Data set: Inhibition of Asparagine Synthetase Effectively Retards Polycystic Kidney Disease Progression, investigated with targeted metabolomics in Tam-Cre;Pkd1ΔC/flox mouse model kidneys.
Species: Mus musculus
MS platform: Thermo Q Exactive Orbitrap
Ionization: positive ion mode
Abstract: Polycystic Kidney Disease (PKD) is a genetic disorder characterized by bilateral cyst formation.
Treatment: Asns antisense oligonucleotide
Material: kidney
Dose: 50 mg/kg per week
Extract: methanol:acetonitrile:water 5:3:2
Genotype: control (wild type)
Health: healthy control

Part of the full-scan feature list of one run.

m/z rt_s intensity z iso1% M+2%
879.275 38 1.2e5 - - -
850.720 38 1.0e5 - - -
625.345 38 7.5e4 - - -
247.165 39 1.9e5 - - -
151.625 39 1.6e5 - - -
647.843 39 1.2e5 - - -
235.057 39 8.5e4 - - -
260.027 39 1.2e6 - - -
219.026 39 6.2e5 - - -
106.086 39 3.3e5 - - -
150.113 39 3.2e5 - - -
122.081 39 2.9e5 - - -
345.078 39 1.9e5 - - -
185.960 39 1.6e6 - - -
254.019 39 1.4e6 - - -
179.982 39 5.8e5 - - -
511.096 39 4.7e5 - - -
105.104 39 1.9e5 - - -
219.134 39 1.9e5 - - -
331.070 39 1.7e6 - - -
106.050 39 1.6e6 - - -
552.104 39 1.4e6 - - -
221.019 39 1.2e6 - - -
443.063 39 1.1e6 - - -
399.129 39 1.1e6 - - -
203.150 39 9.8e5 - - -
546.126 39 7.8e5 - - -
421.111 39 6.9e5 - - -
420.015 39 5.9e5 - - -
289.023 39 5.7e5 - - -
414.038 39 5.3e5 - - -
568.078 39 4.9e5 - - -
488.075 39 4.8e5 - - -
677.119 39 4.7e5 - - -
281.090 39 2.4e5 - - -
156.518 39 2.2e5 - - -
173.043 39 2.0e5 - - -
688.278 39 1.9e5 - - -
633.154 40 1.4e6 - - -
662.210 40 1.4e6 - - -
259.108 40 1.4e6 - - -
214.051 40 1.3e6 - - -
119.065 40 1.1e6 - - -
176.103 40 1.1e6 - - -
655.136 40 1.1e6 - - -
367.139 40 8.6e5 - - -
176.128 40 8.4e5 - - -
215.070 40 8.2e5 - - -
489.115 40 7.3e5 - - -
267.041 40 7.2e5 - - -
177.032 40 6.7e5 - - -
198.053 40 6.4e5 - - -
273.018 40 6.3e5 - - -
88.039 40 6.3e5 - - -
201.054 40 5.6e5 - - -
125.000 40 5.6e5 - - -
285.070 40 5.2e5 - - -
309.088 40 5.1e5 - - -
159.076 40 4.9e5 - - -
220.968 40 3.8e5 - - -
392.056 40 3.2e5 - - -
482.199 40 3.1e5 - - -
245.061 40 3.0e5 - - -
425.045 40 2.4e5 - - -
213.026 40 2.4e5 - - -
127.021 40 2.1e5 - - -
255.232 40 1.7e5 - - -
523.105 40 1.7e6 - - -
389.180 40 1.7e6 - - -
84.045 40 1.3e6 - - -
74.060 40 1.3e6 - - -
508.140 40 1.3e6 - - -
273.075 40 1.0e6 - - -
205.068 40 9.6e5 - - -
129.066 40 9.5e5 - - -
242.562 40 8.1e5 - - -
501.066 40 7.1e5 - - -
376.051 40 6.1e5 - - -
383.125 40 5.4e5 - - -
484.117 40 4.8e5 - - -
119.085 40 4.0e5 - - -
302.135 40 3.2e5 - - -
428.176 40 3.2e5 - - -
323.145 40 3.1e5 - - -
191.103 40 1.9e5 - - -
284.080 40 1.7e5 - - -
276.119 40 4.9e5 - - -
170.042 40 2.5e5 - - -
288.075 40 2.4e5 - - -
123.055 40 7.5e5 - - -
324.059 40 6.1e5 - - -
546.203 40 2.8e5 - - -
87.081 40 2.7e5 - - -
297.082 40 2.1e5 - - -
122.027 40 2.1e5 - - -
542.068 41 1.3e6 - - -
113.000 41 1.1e6 - - -
789.131 41 7.5e5 - - -
212.043 41 6.5e5 - - -
119.086 41 5.8e5 - - -
